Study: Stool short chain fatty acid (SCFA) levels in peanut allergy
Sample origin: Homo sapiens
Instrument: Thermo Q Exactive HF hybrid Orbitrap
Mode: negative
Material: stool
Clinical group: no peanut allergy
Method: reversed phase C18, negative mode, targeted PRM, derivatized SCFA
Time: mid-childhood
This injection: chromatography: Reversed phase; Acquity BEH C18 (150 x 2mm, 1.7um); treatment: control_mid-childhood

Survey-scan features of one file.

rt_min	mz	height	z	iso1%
7.48	171.946	6.5e3	-	-
7.48	174.998	6.1e3	-	-
7.48	197.807	6.0e3	-	-
7.48	273.098	5.9e3	-	-
7.48	174.914	1.6e4	-	-
7.48	389.179	1.0e4	-	-
7.48	181.931	7.3e3	-	-
7.49	366.874	8.7e3	-	-
7.49	426.848	6.0e3	-	-
7.49	186.112	7.7e3	-	-
7.50	234.157	7.9e3	-	-
7.50	160.914	1.4e4	-	-
7.50	322.893	6.2e3	-	-
7.51	283.100	1.9e4	-	-
7.51	197.922	7.8e3	-	-
7.52	237.897	7.2e3	-	-
7.52	274.960	6.3e3	-	-
7.53	179.034	7.6e3	-	-
7.53	210.983	7.0e3	-	-
7.53	349.078	7.6e3	-	-
7.53	285.134	6.8e3	-	-
7.54	215.009	2.0e4	-	-
7.54	235.989	8.4e3	-	-
7.54	266.994	7.6e3	-	-
7.54	168.835	7.4e3	-	-
7.54	164.045	7.2e3	-	-
7.54	259.909	6.5e3	-	-
7.54	207.975	5.9e3	-	-
7.54	445.122	1.7e4	-	-
7.54	167.835	9.5e3	-	-
7.55	165.893	1.4e4	-	-
7.55	459.884	5.9e3	-	-
7.55	259.118	2.2e4	-	-
7.55	174.996	1.8e4	-	-
7.55	181.015	1.1e4	-	-
7.55	236.936	6.4e3	-	-
7.56	180.930	9.1e3	-	-
7.56	174.915	9.9e3	-	-
7.56	280.938	6.1e3	-	-
7.57	208.035	1.4e4	-	-
7.57	385.132	6.1e3	-	-
7.58	283.118	6.3e3	-	-
7.58	376.167	6.9e3	-	-
7.58	339.908	9.4e3	-	-
7.58	165.929	8.3e3	-	-
7.59	312.884	7.1e3	-	-
7.59	411.854	7.0e3	-	-
7.59	313.880	6.0e3	-	-
7.60	156.065	6.7e3	-	-
7.60	166.013	6.0e3	-	-
7.61	160.914	1.4e4	-	-
7.61	398.886	7.5e3	-	-
7.61	187.060	7.3e3	-	-
7.62	255.033	9.5e3	-	-
7.62	204.901	6.6e3	-	-
7.62	328.130	7.7e3	-	-
7.62	240.044	7.3e3	-	-
7.63	213.112	9.8e3	-	-
7.64	171.102	1.3e4	-	-
7.64	209.918	7.9e3	-	-
7.64	437.848	6.8e3	-	-
7.64	430.928	6.3e3	-	-
7.64	240.924	6.3e3	-	-
7.64	168.835	6.1e3	-	-
7.65	237.897	7.1e3	-	-
7.65	182.987	1.8e4	-	-
7.66	369.860	6.6e3	-	-
7.67	295.881	6.7e3	-	-
7.67	373.904	6.4e3	-	-
7.68	169.833	7.4e3	-	-
7.68	337.888	6.6e3	-	-
7.68	296.125	1.2e4	-	-
7.69	362.874	1.3e4	-	-
7.69	219.949	8.7e3	-	-
7.70	289.092	1.7e4	-	-
7.70	181.016	9.1e3	-	-
7.70	311.149	1.1e4	-	-
7.70	186.112	6.2e3	-	-
7.71	288.914	8.9e3	-	-
7.71	189.076	7.1e3	-	-
7.72	287.044	2.4e4	-	-
7.72	369.137	6.9e3	-	-
7.72	223.028	1.5e4	-	-
7.73	318.874	1.0e4	-	-
7.73	315.877	6.1e3	-	-
7.74	174.914	1.7e4	-	-
7.74	241.038	1.6e4	-	-
7.74	266.078	8.2e3	-	-
7.74	297.080	2.1e4	-	-
7.75	352.912	7.1e3	-	-
7.75	200.997	7.1e3	-	-
7.75	350.923	6.6e3	-	-
7.75	244.939	6.1e3	-	-
7.75	318.951	6.0e3	-	-
7.75	283.068	8.3e3	-	-
7.75	235.861	8.1e3	-	-
7.75	194.945	6.8e3	-	-
7.75	190.887	6.7e3	-	-
7.75	193.050	6.3e3	-	-
7.75	219.845	6.2e3	-	-
7.75	160.914	1.4e4	-	-
7.75	247.890	6.8e3	-	-
7.76	228.993	1.4e4	-	-
7.76	297.134	7.2e3	-	-
7.76	386.862	6.7e3	-	-
7.76	309.152	6.6e3	-	-
7.76	355.122	6.2e3	-	-
7.78	160.914	1.1e4	-	-
7.78	344.125	9.8e3	-	-
7.78	366.930	6.3e3	-	-
7.78	257.139	1.4e4	-	-
7.78	176.816	6.9e3	-	-
7.78	411.109	6.4e3	-	-
7.78	428.845	6.2e3	-	-
7.78	393.893	6.7e3	-	-
7.79	185.968	7.6e3	-	-
7.79	210.949	6.8e3	-	-
7.79	369.860	6.7e3	-	-
7.79	444.890	6.7e3	-	-
7.79	462.879	6.7e3	-	-
7.79	278.078	9.5e3	-	-
7.80	181.016	1.0e4	-	-
7.80	320.047	1.4e4	-	-
7.80	242.874	7.6e3	-	-
7.80	387.876	6.7e3	-	-
7.81	329.106	2.3e4	-	-
7.81	352.058	1.5e4	-	-
7.81	380.961	6.5e3	-	-
7.81	227.128	6.4e3	-	-
7.81	174.996	1.7e4	-	-
7.81	365.177	1.3e4	-	-
7.81	235.991	7.6e3	-	-
7.82	338.158	9.2e3	-	-
7.82	207.918	7.6e3	-	-
7.82	319.889	7.0e3	-	-
7.82	301.175	6.2e3	-	-
7.82	388.073	8.3e3	-	-
7.82	189.112	7.1e3	-	-
7.82	285.134	6.6e3	-	-
7.82	430.928	6.4e3	-	-
7.83	290.072	9.3e3	-	-
7.83	253.096	6.4e3	-	-
7.83	348.989	1.6e4	-	-
7.83	385.938	7.3e3	-	-
7.83	337.889	6.5e3	-	-
7.83	164.045	6.4e3	-	-
7.84	350.987	1.1e4	-	-
7.84	227.053	6.1e3	-	-
7.84	241.108	8.2e3	-	-
7.84	174.996	1.2e4	-	-
7.84	425.125	7.6e3	-	-
7.85	328.130	1.3e4	-	-
7.85	339.126	1.2e4	-	-
7.85	168.948	7.1e3	-	-
7.85	377.866	6.7e3	-	-
7.85	238.889	6.3e3	-	-
7.85	373.905	6.3e3	-	-
7.85	282.949	6.0e3	-	-
7.85	395.114	9.1e3	-	-
7.86	160.914	1.1e4	-	-
7.86	214.144	6.5e3	-	-
7.87	286.079	1.5e4	-	-
7.87	263.889	7.4e3	-	-
7.87	345.864	6.7e3	-	-
7.87	459.884	6.2e3	-	-
7.87	308.144	6.0e3	-	-
7.87	175.060	5.9e3	-	-
7.87	229.144	1.2e4	-	-
7.87	342.146	7.6e3	-	-
7.87	343.089	1.1e4	-	-
7.87	162.018	1.0e4	-	-
7.88	291.082	1.2e4	-	-
7.88	273.063	7.6e3	-	-
7.88	160.914	1.4e4	-	-
7.88	204.901	6.1e3	-	-
7.89	168.029	1.1e4	-	-
7.89	295.881	6.3e3	-	-
7.89	337.889	6.2e3	-	-
7.89	247.083	2.0e4	-	-
7.89	310.079	9.7e3	-	-
7.89	314.923	7.7e3	-	-
7.89	358.177	7.2e3	-	-
7.89	166.013	6.7e3	-	-
7.90	159.101	1.8e4	-	-
7.90	293.089	1.6e4	-	-
7.90	341.179	8.0e3	-	-
7.90	284.886	6.9e3	-	-
7.90	280.938	6.7e3	-	-
7.90	187.060	6.3e3	-	-
7.91	288.858	6.7e3	-	-
7.91	202.116	1.9e4	-	-
7.91	170.870	6.0e3	-	-
7.92	343.893	6.0e3	-	-
7.92	242.875	9.2e3	-	-
7.92	215.067	6.5e3	-	-
7.92	207.975	6.0e3	-	-
7.93	341.106	1.5e4	-	-
7.93	321.066	1.1e4	-	-
7.93	255.123	7.0e3	-	-
7.93	182.896	6.2e3	-	-
7.93	256.894	6.1e3	-	-
7.93	325.111	1.7e4	-	-
7.93	206.006	1.3e4	-	-
7.93	168.948	6.7e3	-	-
7.93	237.944	6.0e3	-	-
7.94	332.088	1.6e4	-	-
7.94	385.879	1.1e4	-	-
7.94	184.024	9.6e3	-	-
7.94	223.091	8.0e3	-	-
7.94	322.059	6.2e3	-	-
7.94	175.992	1.8e4	-	-
7.94	325.165	9.8e3	-	-
7.94	322.067	9.0e3	-	-
7.94	310.887	6.4e3	-	-
7.94	210.040	6.1e3	-	-
7.95	298.129	1.4e4	-	-
7.95	349.078	1.4e4	-	-
7.95	159.981	7.5e3	-	-
7.96	220.072	1.2e4	-	-
7.96	266.947	1.1e4	-	-
7.96	308.890	7.9e3	-	-
7.96	357.101	7.0e3	-	-
7.96	329.838	5.9e3	-	-
7.96	156.065	6.2e3	-	-
7.96	299.095	2.5e4	-	-
7.96	444.890	7.1e3	-	-
7.96	237.955	6.9e3	-	-
7.96	274.960	6.6e3	-	-
7.97	265.910	7.5e3	-	-
7.97	233.946	7.4e3	-	-
7.97	181.931	8.3e3	-	-
7.97	263.889	6.4e3	-	-
7.98	196.921	8.5e3	-	-
7.98	289.890	6.0e3	-	-
7.98	209.012	6.0e3	-	-
7.98	219.845	5.9e3	-	-
7.98	210.040	6.3e3	-	-
7.99	168.919	6.2e3	-	-
7.99	153.867	6.0e3	-	-
8.00	323.078	1.9e4	-	-
8.00	285.080	6.3e3	-	-
8.00	237.897	6.2e3	-	-
8.00	190.946	9.9e3	-	-
8.00	437.848	6.2e3	-	-
8.00	225.915	6.1e3	-	-
8.00	386.861	5.9e3	-	-
8.01	363.094	1.1e4	-	-
8.01	339.199	9.3e3	-	-
8.01	316.874	6.1e3	-	-
8.01	368.086	1.1e4	-	-
8.01	297.116	1.0e4	-	-
8.01	247.890	7.2e3	-	-
8.01	356.162	6.0e3	-	-
8.01	379.156	1.1e4	-	-
8.01	160.934	1.0e4	-	-
8.02	336.075	1.9e4	-	-
8.02	335.093	1.7e4	-	-
8.02	261.850	1.5e4	-	-
8.02	393.171	1.3e4	-	-
8.03	332.922	1.8e4	-	-
8.03	229.132	1.6e4	-	-
8.03	154.945	1.0e4	-	-
8.03	426.848	7.8e3	-	-
8.03	173.044	8.1e3	-	-
8.04	376.903	2.2e4	-	-
8.04	411.145	1.8e4	-	-
8.04	430.928	7.9e3	-	-
8.04	289.099	2.2e4	-	-
8.04	323.005	1.9e4	-	-
8.04	301.123	1.8e4	-	-
8.04	263.004	1.8e4	-	-
8.04	160.914	1.6e4	-	-
8.04	228.963	1.6e4	-	-
8.04	182.100	1.6e4	-	-
8.04	250.887	1.4e4	-	-
8.04	218.934	1.3e4	-	-
8.05	361.082	2.2e4	-	-
8.05	174.914	2.2e4	-	-
8.05	396.890	2.1e4	-	-
8.05	307.031	2.1e4	-	-
8.05	273.134	1.3e4	-	-
8.05	390.874	1.2e4	-	-
8.06	344.161	2.1e4	-	-
8.06	174.997	1.9e4	-	-
8.06	341.154	1.7e4	-	-
8.06	357.185	1.6e4	-	-
8.06	245.160	1.5e4	-	-
8.06	152.045	1.3e4	-	-
8.06	202.960	9.8e3	-	-
8.06	395.019	2.0e4	-	-
8.06	263.156	1.8e4	-	-
8.06	379.921	1.7e4	-	-
8.06	341.106	1.5e4	-	-
8.06	361.997	1.5e4	-	-
8.06	180.928	1.3e4	-	-
8.06	325.031	1.2e4	-	-
8.07	209.111	1.7e4	-	-
8.07	318.999	1.5e4	-	-
8.07	314.873	1.5e4	-	-
8.07	182.895	1.2e4	-	-
8.07	459.157	1.0e4	-	-
8.08	401.027	1.6e4	-	-
8.08	182.899	1.6e4	-	-
8.08	201.905	1.4e4	-	-
8.08	339.199	1.1e4	-	-
8.08	371.153	2.0e4	-	-
8.08	339.087	1.7e4	-	-
8.08	325.111	1.3e4	-	-
8.08	385.938	1.3e4	-	-
8.08	229.071	1.3e4	-	-
8.08	181.937	1.2e4	-	-
8.08	176.883	1.2e4	-	-
8.09	325.906	1.6e4	-	-
8.09	320.890	1.5e4	-	-
8.09	291.883	1.2e4	-	-
8.09	277.876	1.1e4	-	-
8.09	187.060	7.9e3	-	-
8.09	265.889	1.7e4	-	-
8.09	365.888	1.6e4	-	-
8.09	250.887	1.4e4	-	-
8.09	329.838	1.2e4	-	-
8.09	292.908	1.2e4	-	-
8.09	179.902	1.1e4	-	-
8.09	199.097	1.6e4	-	-
8.09	182.987	1.5e4	-	-
8.09	322.904	1.3e4	-	-
8.09	379.083	1.2e4	-	-
8.09	390.874	1.1e4	-	-
8.09	187.873	1.1e4	-	-
8.09	396.881	9.8e3	-	-
8.10	224.882	1.6e4	-	-
8.10	208.072	1.2e4	-	-
8.10	187.013	8.3e3	-	-
8.10	188.932	7.8e3	-	-
8.10	243.123	1.3e4	-	-
8.11	330.899	1.5e4	-	-
8.11	352.912	7.2e3	-	-
8.11	222.885	2.0e4	-	-
8.11	308.125	7.6e3	-	-
8.12	312.099	1.4e4	-	-
8.12	316.906	1.1e4	-	-
8.12	385.879	9.0e3	-	-
8.12	159.981	6.8e3	-	-
8.12	190.946	1.2e4	-	-
8.12	209.833	1.2e4	-	-
8.12	362.172	9.5e3	-	-
8.12	223.902	9.1e3	-	-
8.12	218.969	8.4e3	-	-
8.12	160.934	6.5e3	-	-
8.12	218.957	6.3e3	-	-
8.12	292.128	6.2e3	-	-
8.12	411.854	6.1e3	-	-
8.12	295.881	5.9e3	-	-
8.13	261.850	9.5e3	-	-
8.13	257.819	9.4e3	-	-
8.13	318.874	9.3e3	-	-
8.13	243.956	8.7e3	-	-
8.13	239.934	7.4e3	-	-
8.13	430.860	7.1e3	-	-
8.13	244.887	6.4e3	-	-
8.13	351.901	6.2e3	-	-
8.13	317.892	1.4e4	-	-
8.13	325.901	1.2e4	-	-
8.13	284.924	1.2e4	-	-
8.13	290.903	1.1e4	-	-
8.13	320.903	9.2e3	-	-
8.13	171.102	8.4e3	-	-
8.13	313.164	7.8e3	-	-
8.13	155.873	7.0e3	-	-
8.13	233.946	6.7e3	-	-
8.13	355.122	6.1e3	-	-
8.13	174.996	1.9e4	-	-
8.13	215.009	1.7e4	-	-
8.13	165.893	9.7e3	-	-
8.13	235.989	8.5e3	-	-
8.13	170.984	8.0e3	-	-
8.13	169.049	8.0e3	-	-
8.13	198.922	7.4e3	-	-
8.13	385.132	7.0e3	-	-
8.14	156.894	1.7e4	-	-
8.14	265.850	1.5e4	-	-
8.14	165.054	1.1e4	-	-
8.14	171.026	1.0e4	-	-
8.14	437.848	9.5e3	-	-
8.14	325.862	8.6e3	-	-
8.14	358.177	7.2e3	-	-
8.14	345.901	7.0e3	-	-
8.14	210.040	6.9e3	-	-
8.14	259.013	6.3e3	-	-
8.14	265.108	2.0e4	-	-
8.14	224.921	1.1e4	-	-
8.14	283.065	8.8e3	-	-
8.14	156.914	7.2e3	-	-
8.14	327.973	5.9e3	-	-
8.15	290.037	2.2e4	-	-
8.15	339.127	1.8e4	-	-
8.15	151.039	1.1e4	-	-
8.15	176.816	9.6e3	-	-
8.15	309.869	9.0e3	-	-
8.15	367.906	8.8e3	-	-
